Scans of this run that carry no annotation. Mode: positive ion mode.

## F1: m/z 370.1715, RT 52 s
114.1025	35
122.0602	25
126.0552	23
130.0507	41
147.0884	27
162.0910	48
176.1083	41
189.1035	29
190.0838	42
204.1061	29
207.1077	31
231.1239	33
232.1070	100
233.0933	58
249.1345	27
273.1330	27
275.1252	31
276.0974	46
279.1330	22
293.1058	23
298.1449	24
309.1707	23
310.1537	44
311.1662	46
341.1690	30
353.1323	27
353.1732	41
370.1686	64

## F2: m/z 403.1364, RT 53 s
123.0526	16
126.0565	9
127.0381	27
130.0587	12
135.0547	9
141.1102	8
151.0518	14
163.0774	9
169.0596	38
177.0632	13
178.0961	8
179.0802	9
181.0596	9
197.0463	11
211.0734	10
213.0856	22
215.1001	18
216.1102	9
218.0907	9
223.0742	11
241.0801	13
259.0931	100
277.1031	9
328.1391	10
341.1796	12
383.1630	9
384.1703	9
401.1963	11

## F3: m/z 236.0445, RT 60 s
95.0162	15
95.0574	34
106.0726	14
109.0736	20
110.0567	15
119.0606	19
121.0714	20
125.0475	17
131.0624	15
132.0588	17
136.9923	20
141.1008	14
145.0725	27
146.0588	22
146.0905	17
147.0549	23
147.0904	40
148.0651	15
149.0762	13
149.1059	13
173.0174	26
173.0632	14
175.0867	100
182.9970	17
193.1253	19
201.0101	15
219.0137	18
221.0903	90

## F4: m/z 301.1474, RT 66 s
121.0627	100
122.0707	17
123.0408	16
126.0543	12
137.0780	12
137.1211	12
149.0720	12
150.0531	12
150.0975	21
163.0860	38
166.0845	22
177.1000	13
178.0869	19
179.0783	12
180.0612	15
182.0901	16
193.0963	16
196.0957	24
205.0962	22
207.1166	18
208.0577	13
223.1068	31
237.1347	12
241.1200	13
271.1446	24
282.1385	30
283.1277	15
299.1596	17

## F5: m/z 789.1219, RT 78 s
111.0454	2
136.0535	2
151.0754	81
152.0790	12
152.1231	2
168.1020	21
169.1053	6
477.9846	4
540.0020	6
558.1708	2
622.0275	100
623.0289	14
624.0347	3

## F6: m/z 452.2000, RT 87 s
94.0676	9
120.0803	14
148.0752	14
152.0574	9
153.0627	8
160.0779	9
164.0773	9
179.0858	10
188.0713	11
190.0867	28
204.0645	18
205.0715	10
208.0969	17
216.0682	15
221.0905	10
226.1060	74
227.1081	22
233.0878	19
234.0933	11
242.1322	8
244.1199	13
251.1012	11
269.1105	55
270.0902	9
270.1117	11
287.1232	100
288.1264	11
306.1363	10

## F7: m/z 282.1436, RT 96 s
110.0361	17
116.0485	15
118.0655	39
120.0789	26
133.0763	20
134.0588	95
135.0294	31
144.0437	21
145.0392	12
145.0743	17
146.0567	15
147.0990	15
152.0571	100
153.0388	14
161.0718	18
174.1287	12
178.0995	12
184.0765	12
190.0949	14
190.1139	12
195.1105	13
201.0992	25
203.0783	13
219.0827	12
219.1186	12
223.1045	12
246.1136	13
263.1327	13

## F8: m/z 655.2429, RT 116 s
99.0410	3
120.0770	3
121.0420	4
136.0545	3
203.0235	4
215.0814	3
219.0873	5
261.0833	20
262.0822	6
264.1190	4
265.0918	4
265.1241	3
277.0796	3
310.1269	8
321.1074	15
339.1163	100
339.2168	4
340.1262	18
340.7970	3
351.0852	3
374.0564	4
403.1589	3
449.0630	5
477.9983	4
540.0659	4
622.0280	4
622.2299	3
647.1702	4

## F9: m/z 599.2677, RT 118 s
84.0468	9
94.0650	8
112.0842	21
127.0452	9
130.0480	12
134.0957	10
135.0573	9
140.0395	9
147.1108	9
161.1122	12
165.0589	8
173.0861	8
178.0859	13
186.1036	9
192.0667	12
204.1095	12
221.1339	19
238.0825	10
265.1303	61
283.1405	100
284.1479	24
285.1454	9
292.2009	8
310.1297	10
310.1774	8
328.1331	9
441.1597	8
553.0629	12

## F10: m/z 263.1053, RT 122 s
87.0426	8
91.0597	9
108.0715	9
128.9889	8
131.0726	8
134.0544	8
147.0529	9
148.0624	12
154.9615	8
157.0758	14
158.0833	8
160.0602	9
160.0886	16
163.0957	8
173.0644	11
175.0807	10
187.0862	10
199.0817	8
200.0816	17
203.0836	11
203.1227	9
218.0907	9
220.1483	10
234.1085	9
235.1064	21
245.0926	24
245.1284	7
263.1026	100

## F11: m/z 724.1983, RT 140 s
87.0425	10
104.0716	16
127.0315	43
143.0607	9
156.0688	9
167.0346	62
168.0349	13
171.0489	8
185.0969	15
185.1268	9
187.1045	9
189.0554	9
227.1114	8
264.1179	8
275.0614	8
315.0465	9
327.1598	8
347.0318	11
381.1447	10
424.1000	8
441.0655	9
516.1370	11
518.1499	16
519.1625	10
622.0286	48
680.2151	100
681.2126	48
682.2162	21

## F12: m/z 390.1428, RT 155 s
111.0436	13
115.0880	10
125.0272	11
139.0408	10
145.0272	14
146.0251	12
153.0616	10
159.1027	12
163.0393	100
164.0450	21
164.1074	13
192.0915	11
198.0715	14
205.0714	11
208.0950	11
211.0627	11
216.1307	10
226.0910	11
228.1287	10
246.1168	16
277.1127	13
300.1671	11
326.1647	10
331.1331	11
337.1435	10
353.1560	10
372.1461	11
374.1462	12

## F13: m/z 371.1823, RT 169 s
84.9552	5
101.0237	4
108.0528	6
108.0776	4
111.0769	5
124.0707	5
124.0862	4
138.0913	5
151.0436	5
167.0753	5
172.1299	5
176.1312	4
195.1152	4
201.0151	5
204.1014	6
205.1041	5
207.1132	9
208.1149	4
227.1353	11
231.0509	5
258.1329	4
259.1386	4
285.1455	5
307.1345	5
369.1542	11
369.1808	6
369.2101	6
371.1804	100

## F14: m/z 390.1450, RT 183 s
127.0372	10
142.0826	11
145.0293	23
149.0170	21
163.0388	100
164.0388	16
171.0125	11
189.0090	11
195.0863	11
198.0228	12
198.1032	8
216.0779	9
218.9841	10
231.1657	11
234.0649	9
237.0005	9
246.0511	9
253.0713	9
253.1219	8
262.1256	11
263.1076	12
267.1524	9
269.1492	10
274.0724	9
291.0157	9
294.1583	10
302.1114	8
331.0013	9

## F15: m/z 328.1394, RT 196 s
103.0502	15
104.0619	12
105.0664	17
117.0630	13
119.0745	12
120.0770	28
121.0768	16
128.0511	11
129.0521	12
130.0673	20
131.0800	18
132.0794	100
136.0729	11
140.0728	29
152.0495	12
165.0938	17
168.0662	16
178.0836	33
180.1089	11
191.0839	15
201.1351	12
216.1167	11
237.0311	11
244.0994	16
255.1061	16
264.1214	11
310.1715	11
313.1500	12

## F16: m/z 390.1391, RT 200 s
86.0751	11
103.0523	11
114.0154	8
114.9472	9
120.0523	9
128.0480	9
145.0263	27
149.0273	12
151.0950	12
163.0383	100
164.0463	8
165.0256	8
170.9840	10
183.1210	8
186.0710	14
189.0822	11
198.9726	8
208.0978	9
215.0796	9
236.0068	8
238.1315	8
241.0955	8
252.0887	10
256.0981	9
263.0999	21
264.1033	9
324.9986	8
370.1481	10

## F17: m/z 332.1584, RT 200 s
91.0540	10
95.0491	10
96.0404	10
98.0225	14
106.0696	10
110.0713	15
145.0743	9
149.0950	9
153.0640	9
158.0860	12
159.0876	9
161.1090	11
172.0987	10
184.0632	10
186.0683	9
198.0869	11
204.0333	9
205.0457	10
210.1076	10
212.0952	9
219.0225	13
242.1216	10
243.1104	10
243.1390	12
261.1207	43
262.1314	11
297.1637	11
332.1630	100

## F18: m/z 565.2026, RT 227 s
136.0417	14
177.0313	53
188.0706	100
189.0753	37
193.1425	12
196.0550	12
199.1080	26
205.0963	30
222.0744	12
224.0941	13
230.1389	18
231.0455	27
235.0207	18
242.0611	13
243.0368	24
244.1036	15
245.0598	16
263.1041	16
285.1490	12
306.0829	20
323.1547	12
345.1128	18
359.1385	14
361.1899	13
421.0867	19
545.2106	13
563.2218	14
563.2863	12

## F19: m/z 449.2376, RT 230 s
84.0431	17
110.0649	15
112.0527	20
122.0927	22
125.0611	14
127.0374	26
151.0401	17
160.0720	14
162.0526	19
188.0725	67
203.0853	14
208.0627	20
218.1291	15
266.1117	18
274.1127	16
276.1236	14
285.0844	14
285.1174	14
313.1457	18
370.1607	17
401.2171	16
430.1952	14
431.1870	15
432.1937	17
433.2055	16
447.1963	23
447.2442	16
449.2394	100

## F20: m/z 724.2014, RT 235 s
127.0316	67
128.0312	15
143.0256	9
163.0350	10
165.0168	7
167.0339	96
168.0371	12
180.0870	7
185.0979	14
186.1059	15
251.1350	20
265.0917	7
284.1107	8
289.0721	8
293.0571	7
315.0518	7
339.1507	7
349.1395	14
367.1555	10
392.1252	7
478.1662	8
518.1562	18
621.1268	16
680.2106	100
681.2120	48
682.2151	27
722.2428	8
724.1907	8

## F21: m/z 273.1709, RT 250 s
85.0269	10
85.0856	10
87.0966	11
91.0574	12
103.0555	13
112.1139	13
113.1240	9
120.0528	10
121.0553	11
123.0435	100
124.0437	14
126.0668	9
130.0630	9
131.0722	10
133.0792	11
135.1054	10
137.0600	13
142.0504	14
162.0914	10
165.0536	21
190.0990	11
191.0839	10
192.9555	9
201.0060	11
202.1106	14
208.1066	9
214.1124	10
222.1131	37

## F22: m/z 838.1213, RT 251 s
144.0808	28
145.0848	3
217.0972	39
218.0977	8
540.0108	3
622.0291	100
623.0324	17
624.0330	3

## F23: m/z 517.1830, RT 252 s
99.1026	4
143.0715	4
144.0810	100
145.0829	12
146.0591	4
161.1020	4
163.0423	10
167.0262	4
171.0914	4
173.1059	4
177.0529	3
192.0974	4
217.0958	67
218.1024	13
219.1031	4
222.1142	7
223.1117	6
227.1072	4
233.0863	4
238.0730	4
265.1156	4
343.1533	4
366.1466	4
383.1373	4
473.2172	4
499.1815	4
499.2073	4
515.2662	4

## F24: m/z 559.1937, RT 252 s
85.0435	13
110.0257	14
112.0476	14
126.0591	13
130.0529	13
144.0802	100
145.0789	16
147.0447	22
188.0738	23
204.0581	16
208.1012	15
217.0990	77
222.1168	37
293.1820	15
305.1385	13
344.1213	19
354.1035	16
356.1599	15
366.1468	15
371.1211	14
372.1446	13
374.1418	15
374.6959	14
381.1433	14
395.1346	14
410.1713	14
498.1701	13
500.2125	13

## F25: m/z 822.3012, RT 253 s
142.0838	18
144.0871	6
146.0711	7
160.0968	19
167.0362	11
175.1356	6
177.0558	100
178.0585	7
181.0480	7
182.0641	6
202.1042	9
211.0990	7
223.0691	7
239.1089	7
279.2025	7
315.0507	7
317.0652	45
322.1529	12
335.0757	8
339.1066	14
349.0882	15
350.0879	8
418.1885	9
479.1118	7
625.1739	11
787.2438	13
788.2218	9
822.3010	9

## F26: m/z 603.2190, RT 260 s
111.0395	13
112.0854	13
117.0526	15
145.0762	28
163.0528	16
170.0565	22
177.0493	17
182.0509	14
188.0698	64
189.0732	27
195.0780	13
217.0985	26
232.0760	15
257.0670	14
265.1206	13
275.1012	14
293.1913	14
315.1310	72
316.1347	15
355.1662	15
441.1682	100
442.1656	41
443.1235	15
443.1788	19
452.2436	13
479.1353	15
585.2664	16
598.7828	20

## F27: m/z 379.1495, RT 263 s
110.0659	6
134.0594	7
136.0411	7
144.0804	100
145.0837	7
146.0549	6
156.0699	8
161.0707	7
163.0368	13
164.0505	7
170.0572	7
172.0617	14
182.0458	12
190.0843	8
200.0547	25
218.0679	32
219.0681	12
235.0974	7
249.1344	7
271.1123	10
274.1096	7
300.0826	8
302.0951	8
304.0869	8
333.1458	6
361.1452	10
363.1625	9
377.0844	8

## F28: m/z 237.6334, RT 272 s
90.0512	7
105.0481	8
107.0528	17
117.0378	12
117.0672	8
122.0306	6
123.0444	100
124.0474	14
124.9915	11
130.0661	7
134.0977	10
136.0422	13
137.0605	12
139.0394	6
148.0383	6
157.0851	6
161.0679	9
161.0927	7
164.0703	9
165.0513	14
166.0541	6
177.1364	7
193.0240	6
195.0959	8
220.0661	8
221.1267	8
222.1146	12
231.0109	7

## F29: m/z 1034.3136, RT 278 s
147.0436	10
163.0405	3
257.0824	2
293.1016	10
294.1037	2
309.0917	5
317.0663	6
347.0801	3
383.0756	4
400.1353	9
401.0865	100
402.0916	22
403.0918	4
562.1865	3
563.1401	28
564.1445	10
565.1557	3
693.1793	2
725.1929	6
771.2090	2
855.2356	22
856.2336	12
857.2416	4
933.2674	2
1017.2906	23
1018.2949	13
1019.2943	4
1032.3217	3

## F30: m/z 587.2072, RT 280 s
111.0450	4
119.0495	6
127.0390	3
133.0608	5
134.0599	2
147.0436	100
148.0469	10
150.0543	5
165.0625	5
166.0523	3
167.0786	4
169.0503	4
187.0740	2
194.0439	12
195.0485	4
197.0907	2
211.0711	65
212.0744	11
213.0889	4
231.1026	4
241.0820	4
257.0799	3
259.0929	38
260.0947	7
277.1051	7
293.1015	33
294.1044	4
295.1063	4

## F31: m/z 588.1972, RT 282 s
83.0532	5
119.0483	5
134.0476	6
147.0436	100
148.0476	8
163.0424	4
165.0578	3
169.0517	5
173.0546	4
177.0550	3
187.0818	4
194.0412	7
195.0816	3
211.0719	26
212.0652	5
224.0540	4
241.0808	4
242.0614	3
259.0927	17
260.0764	8
261.0771	3
275.0957	3
277.1080	4
278.0904	9
283.1026	3
293.1015	25
294.1071	4
317.0688	5

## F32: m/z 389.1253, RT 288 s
84.0442	42
126.0537	12
130.0491	100
153.0652	12
161.0563	13
177.0350	20
181.0577	15
194.0399	13
196.0536	14
196.9709	17
197.0628	12
199.0730	19
207.0531	16
213.9989	46
214.9999	14
220.0570	21
220.0774	12
221.0612	16
222.0702	44
223.0757	12
238.0884	45
241.0347	65
243.0335	12
252.0515	15
253.0367	48
257.0760	13
270.0605	31
355.0759	48

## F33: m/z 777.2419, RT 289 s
85.0340	13
129.0634	17
130.0516	19
147.0439	100
148.0452	19
164.0309	14
167.0338	22
167.0764	21
197.1453	18
253.0350	17
276.1106	14
289.1058	13
293.1024	24
303.0524	19
304.0489	15
305.0751	20
306.1391	15
309.0955	29
316.6647	13
317.0639	36
318.0707	21
341.1255	17
519.1570	24
648.2100	21
705.1786	16
773.5540	15
774.3498	18
777.2494	15

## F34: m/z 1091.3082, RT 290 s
107.0562	10
128.0693	9
147.0422	34
167.0318	14
177.0492	8
197.1371	11
293.1003	49
294.1095	12
303.0462	11
317.0638	100
318.0727	14
319.0781	17
415.0734	14
442.1346	9
461.1182	8
472.1197	14
479.1161	66
480.1278	23
625.1828	8
641.1742	20
642.1799	11
771.2059	38
772.2309	10
773.2271	9
933.2593	39
934.2566	27
935.2542	10
1088.3502	15

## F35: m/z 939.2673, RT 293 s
111.0427	9
119.0531	5
127.0379	15
147.0438	87
148.0450	13
153.0177	35
154.0198	6
169.0485	9
173.0624	5
195.0289	53
196.0317	6
213.0896	7
219.0318	5
293.1008	87
294.1031	16
303.0493	46
304.0558	9
317.0645	33
318.0674	25
319.0737	10
320.0733	6
321.0601	100
322.0622	19
345.0605	5
413.0878	5
465.0998	11
773.2209	7
774.2200	5

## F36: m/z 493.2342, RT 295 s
84.0479	11
87.0462	13
112.1124	12
119.0461	15
122.0326	12
123.0437	21
136.0759	28
145.0247	15
147.0434	100
148.0457	12
170.0741	11
181.0525	11
185.1614	14
196.0634	13
203.0771	12
205.0569	12
213.1568	20
222.1131	67
293.1021	11
293.1871	81
294.1886	15
300.0135	12
315.0513	12
317.0633	12
317.1460	14
333.0593	16
343.1056	13
455.2478	17

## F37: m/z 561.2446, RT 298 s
111.0393	4
119.0476	2
147.0447	20
148.0485	3
165.0555	3
179.1223	2
185.1122	2
205.1043	2
207.1155	2
233.0847	2
249.1192	3
250.1245	2
251.1452	3
267.1341	5
269.1500	30
270.1541	7
271.1381	2
297.1420	6
311.1580	3
317.0659	4
321.1271	2
339.1640	2
397.1934	5
398.2068	2
415.2058	19
416.2084	5
559.2267	19
561.2435	100

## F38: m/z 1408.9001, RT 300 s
317.0655	100
318.0685	21
319.0693	3
479.1181	35
480.1215	8
481.1242	2
771.2123	36
772.2132	16
773.2170	6
933.2640	61
934.2676	35
935.2680	13
936.2759	4

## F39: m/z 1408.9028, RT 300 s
317.0658	100
318.0693	20
319.0703	4
479.1179	32
480.1193	8
481.1221	2
771.2099	35
772.2153	15
773.2167	3
933.2635	52
934.2672	29
935.2675	10
936.2792	2

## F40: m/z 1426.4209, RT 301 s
293.1037	3
317.0657	100
318.0689	19
319.0738	3
335.0775	2
479.1174	37
480.1205	10
481.1209	2
771.2091	33
772.2175	15
773.2166	7
933.2633	66
934.2715	36
935.2660	16
936.2776	4
963.2741	3
973.2568	5
974.2631	3

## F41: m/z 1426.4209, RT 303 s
293.1002	3
317.0654	100
318.0703	21
319.0712	3
335.0733	2
336.0772	3
479.1172	35
480.1206	11
481.1283	3
771.2120	29
772.2145	18
773.2172	5
801.2331	4
802.2401	2
933.2635	67
934.2682	42
935.2651	16
936.2695	3
963.2725	9
964.2687	7
964.2860	4
965.2845	3
973.2495	5

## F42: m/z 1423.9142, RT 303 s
293.0981	3
317.0653	100
318.0686	21
319.0712	3
479.1171	32
480.1226	9
481.1323	2
771.2112	36
772.2153	13
773.2140	4
801.2228	5
802.2357	4
933.2637	67
934.2737	32
935.2686	7
936.2751	4
963.2769	11
964.2751	7

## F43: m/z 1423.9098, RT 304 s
147.0441	9
148.0475	4
167.0330	5
209.0428	10
275.0903	4
293.1003	28
294.1053	6
317.0646	100
318.0674	17
319.0691	3
335.0758	42
336.0782	10
479.1165	35
480.1227	8
481.1250	3
497.1227	4
498.1394	3
771.2089	30
772.2136	13
773.2126	3
789.2189	3
801.2141	7
933.2638	45
934.2611	18
935.2741	8
936.2670	3
963.2782	10
964.2868	5

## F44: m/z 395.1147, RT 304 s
85.0286	9
86.0990	9
118.0894	11
119.0460	18
120.0801	12
138.1241	9
139.0369	16
145.0823	8
147.0434	62
148.0471	15
150.0352	9
151.0461	9
154.0594	10
157.0452	12
158.0525	10
165.0592	9
167.0352	100
167.0882	8
177.0217	21
181.0710	9
185.0969	9
194.0196	11
195.0304	12
209.0449	33
210.0459	12
244.1283	9
254.0910	8
335.0776	12

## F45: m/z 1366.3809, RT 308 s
119.0529	7
147.0430	36
275.0946	7
293.1015	63
294.1060	12
301.0655	7
317.0646	100
318.0695	25
323.1102	8
325.1458	9
329.0656	7
331.0776	22
335.0737	8
414.7714	7
455.1574	8
479.1147	33
480.1265	15
557.7161	7
771.2103	22
772.2112	13
833.2157	8
933.2623	59
934.2643	35
935.2715	9
947.2871	12
948.3097	7
963.2838	14
964.2764	10

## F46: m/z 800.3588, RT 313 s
86.1028	10
145.1041	10
147.0423	56
181.0563	17
222.1083	39
223.0609	17
256.1239	10
293.1021	16
293.1833	55
293.2203	10
294.1102	10
294.1916	11
317.0640	16
324.1132	11
331.0816	23
333.0830	11
349.0928	12
456.2456	50
457.2484	19
474.2629	21
476.2732	11
538.9810	10
552.2735	13
618.2883	11
638.3112	100
639.3099	26
640.3184	18
651.2491	10

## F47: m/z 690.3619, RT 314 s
129.0999	100
130.0495	47
147.0460	44
147.0759	90
150.0860	29
161.0811	26
183.1458	54
194.1153	32
196.1365	33
201.1240	36
207.1112	31
227.1270	26
246.1436	26
276.1685	31
293.1831	41
316.1563	42
317.0680	26
321.1806	28
326.1735	38
356.1961	27
363.2030	25
373.1952	28
397.2067	29
487.2605	31
564.3018	28
604.3391	26
648.3284	31
649.3583	31

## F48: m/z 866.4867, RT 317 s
147.0420	1
147.0770	1
293.1018	1
317.0599	1
807.0063	1
844.2844	1
866.4874	100

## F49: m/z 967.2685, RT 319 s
111.0432	5
139.0383	3
141.0545	4
147.0434	79
148.0465	9
165.0557	3
167.0333	45
168.0362	4
169.0495	9
177.0531	3
185.0436	52
186.0490	4
187.0744	3
207.0669	3
209.0393	2
213.0896	6
231.1013	5
257.0799	6
275.0919	10
293.1013	100
294.1030	17
295.1083	3
309.0974	3
317.0635	7
318.0665	3
323.1088	3
455.1530	2
479.1201	3

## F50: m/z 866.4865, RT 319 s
83.0471	5
111.0957	4
147.0426	20
151.0752	4
167.0366	4
169.0497	4
182.1560	4
201.1406	5
249.0365	4
262.1309	4
293.1065	7
310.0915	5
317.0620	10
318.0669	5
330.0900	4
331.0861	6
332.1923	4
411.1663	4
453.1966	4
512.2816	4
669.6167	5
739.2835	4
805.2271	4
811.4208	4
863.5183	4
864.2917	5
864.4941	5
866.4872	100

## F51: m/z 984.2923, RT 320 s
111.0472	8
119.0493	10
126.0362	5
141.0546	5
145.0470	6
147.0430	68
148.0494	8
160.0889	6
161.0646	6
165.0514	6
167.0326	10
177.0586	8
185.0437	31
187.0746	5
213.0861	5
231.0999	6
249.0394	5
257.0698	6
275.0529	5
275.0887	30
276.0988	5
293.1020	100
294.1061	20
317.0580	9
319.0688	5
323.1081	6
331.0760	10
347.0783	8

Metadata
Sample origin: Solanum tuberosum
Mass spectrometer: maXis Impact
This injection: method: C18 reversed-phase, positive polarity, maXis Impact; material: potato tuber; treatment: Fries; strain: All Blue; flesh color: Purple
Title: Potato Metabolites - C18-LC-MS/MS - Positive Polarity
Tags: Potato metabolites
